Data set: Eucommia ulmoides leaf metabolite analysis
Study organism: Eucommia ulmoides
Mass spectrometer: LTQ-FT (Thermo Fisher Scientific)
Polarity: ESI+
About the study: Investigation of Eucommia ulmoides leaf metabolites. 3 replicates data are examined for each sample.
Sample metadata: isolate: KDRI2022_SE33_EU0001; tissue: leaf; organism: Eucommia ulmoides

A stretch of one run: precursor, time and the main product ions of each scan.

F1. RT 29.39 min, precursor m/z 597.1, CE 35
303.1 (6), 304.4 (6), 330.3 (7), 434.3 (12), 435.2 (20), 439.3 (6), 445.0 (11), 449.3 (8), 451.2 (10), 453.1 (8), 456.2 (7), 458.3 (6), 465.0 (6), 491.1 (7), 503.3 (10), 506.9 (5), 510.6 (6), 512.2 (36), 521.3 (100), 534.3 (14), 551.1 (5), 552.3 (8), 553.4 (22), 556.8 (8), 567.6 (8), 578.4 (26), 579.2 (45), 588.2 (24)

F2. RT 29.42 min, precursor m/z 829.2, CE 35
303.1 (63), 304.1 (45), 305.1 (12), 345.1 (13), 346.1 (9), 411.1 (4), 412.2 (5), 533.1 (6), 534.1 (11), 535.0 (3), 551.0 (6), 552.1 (13), 553.3 (18), 579.0 (22), 580.1 (53), 581.1 (26), 583.4 (7), 604.2 (4), 614.3 (6), 635.2 (8), 640.2 (12), 667.3 (5), 672.3 (100), 761.3 (5), 793.2 (18), 797.2 (46), 810.2 (13), 811.2 (9)

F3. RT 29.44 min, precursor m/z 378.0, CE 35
310.0 (100)

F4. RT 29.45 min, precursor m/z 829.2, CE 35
303.1 (100), 304.1 (68), 305.2 (15), 345.1 (19), 346.1 (20), 412.2 (6), 533.1 (10), 534.1 (18), 535.2 (7), 551.0 (13), 552.0 (22), 553.3 (34), 562.2 (6), 579.0 (38), 580.0 (87), 581.1 (25), 583.3 (15), 631.2 (6), 640.2 (10), 667.3 (7), 672.3 (87), 747.3 (7), 785.3 (7), 793.1 (12), 797.3 (46), 810.1 (16), 811.2 (19), 812.2 (6)

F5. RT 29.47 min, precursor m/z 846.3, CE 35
321.2 (1), 560.7 (1), 571.2 (100), 588.8 (5), 617.3 (2), 623.1 (1), 647.1 (2), 648.6 (7), 666.5 (12), 680.3 (1), 683.3 (4), 685.2 (2), 715.6 (6), 747.2 (2), 748.2 (2), 758.0 (2), 771.9 (10), 772.5 (7), 800.8 (2), 801.7 (4), 809.4 (2), 810.2 (2), 813.5 (6), 818.3 (1), 823.1 (3), 823.9 (3), 827.2 (8), 828.4 (6)

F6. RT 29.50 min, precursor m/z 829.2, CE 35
303.1 (100), 304.1 (59), 305.1 (15), 345.3 (12), 346.3 (14), 411.2 (6), 412.2 (8), 533.1 (10), 534.1 (14), 551.4 (16), 552.1 (24), 553.3 (51), 571.3 (10), 579.1 (35), 580.1 (82), 581.2 (33), 583.4 (20), 614.3 (6), 635.3 (7), 640.3 (10), 667.2 (8), 672.2 (57), 730.2 (8), 779.3 (9), 793.2 (9), 797.2 (48), 810.2 (20), 811.3 (16)

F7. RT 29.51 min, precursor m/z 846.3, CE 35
389.2 (2), 571.3 (100), 588.3 (3), 589.2 (3), 647.6 (3), 648.3 (6), 649.0 (5), 665.1 (3), 666.6 (9), 683.1 (4), 684.2 (2), 688.2 (2), 715.6 (4), 729.6 (2), 747.4 (2), 758.3 (4), 771.9 (5), 772.6 (6), 801.4 (2), 808.0 (2), 809.0 (3), 810.4 (3), 813.2 (3), 813.9 (2), 817.0 (3), 823.8 (3), 827.3 (10), 828.4 (4)

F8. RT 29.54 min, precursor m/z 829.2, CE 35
303.1 (100), 304.1 (54), 305.1 (15), 345.1 (21), 346.2 (16), 534.2 (12), 551.1 (11), 552.0 (17), 553.4 (87), 571.2 (26), 579.1 (30), 580.2 (80), 581.1 (37), 583.4 (34), 614.5 (11), 667.4 (12), 672.3 (49), 692.3 (9), 701.1 (8), 710.0 (13), 747.4 (21), 769.4 (12), 779.2 (13), 793.2 (20), 797.2 (96), 810.3 (28), 811.3 (34), 812.1 (9)

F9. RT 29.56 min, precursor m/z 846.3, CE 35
389.2 (4), 474.4 (2), 571.1 (100), 588.9 (5), 612.1 (2), 647.8 (3), 648.7 (4), 665.3 (4), 666.5 (14), 671.0 (3), 679.8 (2), 683.2 (5), 688.2 (9), 689.1 (2), 715.5 (7), 730.3 (4), 748.0 (3), 771.9 (9), 772.5 (6), 800.9 (2), 802.0 (3), 809.5 (3), 813.3 (6), 814.2 (2), 816.4 (3), 823.7 (7), 827.2 (10), 828.3 (9)

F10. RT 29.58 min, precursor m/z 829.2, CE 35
303.2 (27), 304.3 (16), 305.1 (10), 553.3 (49), 571.2 (11), 579.2 (8), 580.0 (20), 581.2 (10), 583.4 (36), 614.4 (10), 635.3 (15), 640.2 (11), 666.6 (10), 667.3 (14), 671.5 (8), 672.3 (32), 709.9 (11), 730.3 (11), 732.5 (9), 747.3 (15), 748.0 (9), 779.4 (14), 784.5 (13), 793.3 (9), 795.7 (8), 797.3 (100), 810.3 (33), 811.3 (33)

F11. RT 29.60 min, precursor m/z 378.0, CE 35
310.0 (100)

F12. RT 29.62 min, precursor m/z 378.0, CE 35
310.0 (100)

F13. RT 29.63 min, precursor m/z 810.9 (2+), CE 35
308.3 (2), 439.0 (2), 456.2 (2), 538.3 (2), 555.2 (2), 609.2 (1), 666.0 (14), 679.9 (31), 680.5 (23), 682.8 (1), 722.6 (13), 727.4 (2), 728.1 (5), 736.6 (100), 737.5 (10), 788.1 (20), 789.0 (3), 792.8 (3), 793.6 (8), 801.6 (3), 994.4 (4), 1065.5 (8), 1066.6 (3), 1164.5 (18), 1165.6 (9), 1221.5 (7), 1222.6 (4), 1223.6 (1)

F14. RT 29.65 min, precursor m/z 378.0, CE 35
310.0 (100)

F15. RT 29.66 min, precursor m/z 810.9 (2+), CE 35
308.2 (3), 439.3 (3), 538.3 (3), 666.1 (24), 667.0 (3), 671.3 (2), 679.8 (47), 680.4 (41), 722.6 (24), 723.5 (3), 727.7 (9), 736.4 (100), 737.0 (74), 780.2 (3), 787.9 (19), 788.5 (15), 793.1 (14), 793.9 (7), 802.1 (4), 994.4 (7), 995.5 (3), 1065.5 (14), 1066.6 (6), 1164.5 (26), 1165.6 (14), 1166.5 (4), 1221.5 (14), 1222.6 (8)

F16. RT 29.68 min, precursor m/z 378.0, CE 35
310.0 (100)

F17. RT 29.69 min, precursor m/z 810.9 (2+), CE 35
308.3 (3), 439.2 (3), 456.2 (3), 538.4 (3), 666.1 (19), 671.6 (3), 679.9 (49), 680.5 (33), 722.4 (12), 723.1 (11), 727.7 (7), 728.7 (2), 736.4 (100), 737.0 (68), 788.1 (29), 789.0 (3), 793.2 (13), 794.0 (6), 801.6 (6), 994.4 (5), 995.5 (4), 1065.5 (12), 1066.5 (6), 1164.5 (28), 1165.6 (13), 1166.5 (3), 1221.6 (12), 1222.6 (6)

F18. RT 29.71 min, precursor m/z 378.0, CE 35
310.0 (100)

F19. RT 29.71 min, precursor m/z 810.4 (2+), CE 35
308.2 (3), 456.3 (2), 538.3 (2), 666.1 (15), 666.9 (2), 680.1 (54), 681.0 (5), 722.6 (15), 727.7 (4), 728.4 (1), 736.6 (100), 737.5 (9), 780.2 (2), 788.1 (17), 789.0 (3), 792.7 (3), 793.5 (6), 794.3 (1), 801.7 (4), 994.4 (4), 995.5 (3), 1065.5 (8), 1066.5 (4), 1164.5 (17), 1165.6 (11), 1166.6 (2), 1221.6 (7), 1222.7 (5)

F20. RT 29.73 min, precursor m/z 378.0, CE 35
310.0 (100)

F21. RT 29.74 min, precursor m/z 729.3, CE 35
463.3 (12), 532.4 (11), 537.2 (15), 554.4 (11), 567.1 (28), 569.1 (13), 571.5 (18), 572.8 (14), 589.4 (16), 604.3 (16), 607.1 (19), 613.9 (25), 616.3 (12), 630.2 (13), 631.3 (11), 647.5 (19), 659.6 (19), 669.2 (12), 683.2 (14), 684.6 (20), 685.3 (20), 699.4 (100), 700.3 (12), 701.3 (26), 710.6 (30), 711.3 (52), 713.1 (18), 715.3 (12)

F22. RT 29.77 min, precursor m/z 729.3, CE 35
301.0 (19), 307.0 (24), 337.2 (23), 339.2 (65), 369.2 (16), 372.3 (17), 444.4 (15), 459.3 (17), 529.1 (15), 549.1 (34), 567.2 (71), 572.4 (55), 577.4 (25), 583.1 (18), 589.2 (46), 596.6 (16), 625.3 (23), 635.2 (23), 642.3 (28), 655.5 (42), 683.1 (32), 685.1 (27), 699.4 (81), 700.4 (17), 701.3 (26), 705.5 (17), 710.2 (21), 711.3 (100)

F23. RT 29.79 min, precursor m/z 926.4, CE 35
339.3 (18), 396.4 (19), 514.2 (24), 592.4 (18), 649.3 (25), 738.2 (17), 741.7 (21), 745.2 (21), 763.1 (70), 764.4 (34), 772.5 (17), 780.1 (26), 780.7 (34), 785.2 (18), 839.4 (21), 845.0 (25), 856.6 (19), 859.7 (19), 881.4 (17), 882.2 (69), 890.3 (27), 893.7 (31), 894.5 (29), 896.3 (50), 897.1 (41), 904.5 (23), 907.2 (92), 908.3 (100)

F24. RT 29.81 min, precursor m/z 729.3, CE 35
274.3 (10), 307.1 (27), 339.2 (35), 351.3 (10), 352.2 (9), 353.4 (12), 458.8 (16), 485.7 (10), 526.0 (10), 530.7 (15), 537.1 (15), 549.1 (17), 567.2 (47), 572.2 (18), 577.3 (14), 589.3 (18), 596.9 (11), 613.3 (12), 626.5 (12), 643.4 (11), 664.7 (10), 668.5 (10), 672.4 (15), 683.3 (19), 685.3 (24), 699.2 (72), 701.5 (20), 711.3 (100)

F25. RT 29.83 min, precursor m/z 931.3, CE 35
351.2 (2), 505.2 (3), 535.3 (3), 559.2 (4), 563.2 (22), 572.2 (9), 573.2 (2), 585.3 (2), 589.2 (3), 590.5 (2), 591.3 (18), 607.3 (4), 645.2 (5), 690.3 (6), 691.3 (3), 721.2 (28), 723.5 (2), 733.4 (2), 735.3 (2), 739.2 (2), 751.3 (36), 753.2 (86), 769.3 (100), 770.3 (4), 811.3 (2), 871.4 (3), 901.3 (8), 913.3 (1)

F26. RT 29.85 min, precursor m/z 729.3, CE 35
275.1 (36), 295.0 (16), 339.1 (53), 351.3 (15), 369.0 (17), 444.1 (19), 460.3 (16), 471.1 (15), 533.1 (22), 537.3 (18), 548.4 (26), 549.2 (19), 567.2 (56), 587.0 (15), 589.3 (57), 647.5 (14), 653.2 (16), 658.8 (15), 683.1 (30), 685.2 (53), 699.2 (45), 701.2 (19), 702.4 (16), 707.0 (18), 711.4 (100), 712.4 (18), 715.7 (16), 720.5 (20)

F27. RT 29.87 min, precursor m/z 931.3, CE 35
419.2 (1), 505.2 (3), 535.3 (3), 559.3 (4), 563.2 (19), 571.4 (2), 572.2 (7), 573.3 (2), 585.3 (3), 589.2 (3), 591.3 (18), 607.3 (3), 645.2 (5), 690.2 (4), 691.4 (3), 721.3 (23), 723.5 (2), 733.3 (2), 735.2 (1), 751.3 (33), 753.2 (74), 769.3 (100), 770.2 (3), 811.3 (3), 841.2 (1), 871.2 (2), 901.3 (8), 913.2 (2)

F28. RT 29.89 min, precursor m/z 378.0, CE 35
310.0 (100)

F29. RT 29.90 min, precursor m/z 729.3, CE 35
293.0 (11), 351.3 (12), 398.1 (13), 444.3 (15), 459.4 (16), 519.3 (14), 529.6 (17), 543.4 (18), 549.4 (27), 550.1 (14), 566.2 (25), 567.2 (99), 571.4 (16), 572.3 (48), 577.4 (14), 589.2 (14), 591.4 (18), 611.4 (14), 631.2 (24), 653.7 (16), 655.3 (15), 669.2 (11), 681.3 (24), 686.1 (18), 699.3 (31), 701.3 (43), 707.2 (19), 711.3 (100)

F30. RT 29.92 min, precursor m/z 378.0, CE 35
310.0 (100)

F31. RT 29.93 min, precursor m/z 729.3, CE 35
427.6 (17), 444.2 (21), 451.0 (17), 458.2 (22), 539.8 (20), 545.3 (21), 548.1 (28), 555.4 (30), 561.3 (17), 566.2 (16), 567.3 (90), 589.3 (45), 631.2 (29), 639.2 (29), 658.7 (36), 678.2 (22), 679.5 (21), 681.4 (28), 683.3 (17), 684.3 (30), 685.3 (45), 693.3 (16), 699.1 (23), 701.5 (33), 706.8 (17), 711.0 (100), 711.7 (21), 715.2 (16)

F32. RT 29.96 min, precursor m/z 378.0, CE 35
309.9 (100)

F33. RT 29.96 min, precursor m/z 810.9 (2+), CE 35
308.3 (4), 439.2 (2), 456.2 (2), 538.3 (3), 666.1 (18), 671.2 (2), 680.1 (84), 681.0 (7), 722.7 (23), 727.7 (7), 728.4 (3), 736.4 (100), 737.0 (70), 780.4 (3), 788.1 (29), 788.9 (4), 793.2 (12), 794.0 (5), 801.7 (6), 994.4 (7), 995.5 (3), 1065.5 (12), 1066.4 (5), 1164.5 (27), 1165.6 (13), 1166.5 (3), 1221.5 (12), 1222.6 (7)

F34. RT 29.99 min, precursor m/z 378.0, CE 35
310.0 (100)

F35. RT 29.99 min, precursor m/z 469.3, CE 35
143.2 (30), 160.4 (9), 161.0 (51), 191.1 (11), 203.2 (15), 234.9 (13), 254.9 (16), 272.9 (9), 289.1 (25), 301.0 (36), 306.9 (100), 308.9 (83), 323.0 (41), 325.3 (9), 337.2 (11), 343.0 (9), 359.1 (89), 388.1 (22), 395.6 (24), 396.2 (15), 409.0 (27), 423.2 (15), 425.2 (20), 427.3 (11), 437.1 (9), 451.0 (72), 453.3 (9), 460.3 (8)

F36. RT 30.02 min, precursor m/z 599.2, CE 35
365.2 (1), 419.2 (2), 431.1 (4), 437.3 (2), 448.5 (2), 461.2 (25), 479.0 (10), 485.1 (8), 509.2 (2), 515.1 (6), 518.1 (1), 527.2 (15), 545.0 (11), 555.4 (1), 563.1 (100), 581.0 (76)

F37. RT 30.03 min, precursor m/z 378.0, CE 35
310.0 (100)

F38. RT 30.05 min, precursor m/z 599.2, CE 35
383.2 (2), 419.1 (2), 431.1 (2), 436.9 (1), 443.1 (1), 461.2 (25), 479.0 (9), 485.1 (7), 497.1 (1), 509.1 (2), 514.5 (1), 515.1 (4), 527.2 (13), 545.2 (12), 563.1 (100), 581.1 (77)

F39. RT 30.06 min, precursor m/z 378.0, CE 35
310.0 (100)

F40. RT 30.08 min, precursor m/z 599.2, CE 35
383.1 (1), 419.1 (1), 425.2 (1), 431.2 (2), 437.2 (1), 443.1 (2), 461.2 (23), 479.0 (10), 485.2 (7), 497.1 (2), 509.3 (1), 515.1 (7), 527.1 (13), 545.1 (11), 563.1 (100), 581.0 (80)

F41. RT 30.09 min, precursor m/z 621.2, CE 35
483.2 (4), 501.2 (13), 513.2 (5), 525.2 (1), 531.2 (6), 567.3 (3), 585.3 (23), 603.2 (100)

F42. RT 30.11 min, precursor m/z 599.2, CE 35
419.1 (2), 425.2 (1), 431.2 (3), 443.1 (1), 461.2 (24), 479.1 (10), 485.2 (6), 497.2 (1), 515.0 (6), 527.1 (15), 545.1 (11), 563.1 (100), 581.0 (73)

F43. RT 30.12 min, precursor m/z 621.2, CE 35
483.2 (4), 501.1 (12), 513.2 (5), 525.1 (1), 531.2 (6), 567.1 (4), 585.2 (21), 603.2 (100)

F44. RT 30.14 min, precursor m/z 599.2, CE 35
359.1 (1), 419.1 (1), 431.2 (4), 437.1 (1), 442.9 (1), 449.3 (1), 461.1 (23), 467.0 (1), 478.9 (8), 485.1 (6), 497.2 (3), 509.2 (1), 515.1 (6), 527.2 (13), 545.0 (11), 563.2 (100), 581.0 (80)

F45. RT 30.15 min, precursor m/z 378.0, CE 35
309.9 (100)

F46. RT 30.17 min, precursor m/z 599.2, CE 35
331.3 (1), 359.2 (1), 383.2 (1), 419.0 (2), 431.1 (3), 449.4 (1), 459.1 (1), 461.1 (24), 467.1 (1), 479.1 (5), 485.2 (9), 514.9 (4), 527.1 (14), 535.7 (1), 537.4 (1), 545.1 (11), 549.8 (2), 555.2 (2), 563.1 (100), 577.5 (1), 581.0 (74), 590.1 (2)

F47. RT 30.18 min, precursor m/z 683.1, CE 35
303.1 (100), 345.1 (5), 399.2 (1), 417.1 (1), 435.2 (3), 477.0 (1), 533.2 (7), 551.0 (90), 647.1 (1), 665.2 (1)

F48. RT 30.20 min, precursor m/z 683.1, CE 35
303.1 (100), 345.1 (4), 435.2 (3), 533.1 (7), 551.0 (91)

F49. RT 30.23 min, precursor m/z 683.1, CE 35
303.1 (100), 327.1 (1), 345.1 (5), 435.2 (3), 533.1 (6), 550.9 (97)

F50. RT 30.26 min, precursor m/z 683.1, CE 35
303.1 (100), 345.1 (5), 435.1 (4), 459.2 (1), 533.2 (7), 550.9 (95), 665.0 (1)

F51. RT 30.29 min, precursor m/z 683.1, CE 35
303.1 (100), 345.0 (5), 417.1 (1), 435.1 (3), 533.1 (6), 551.0 (97), 665.1 (1)
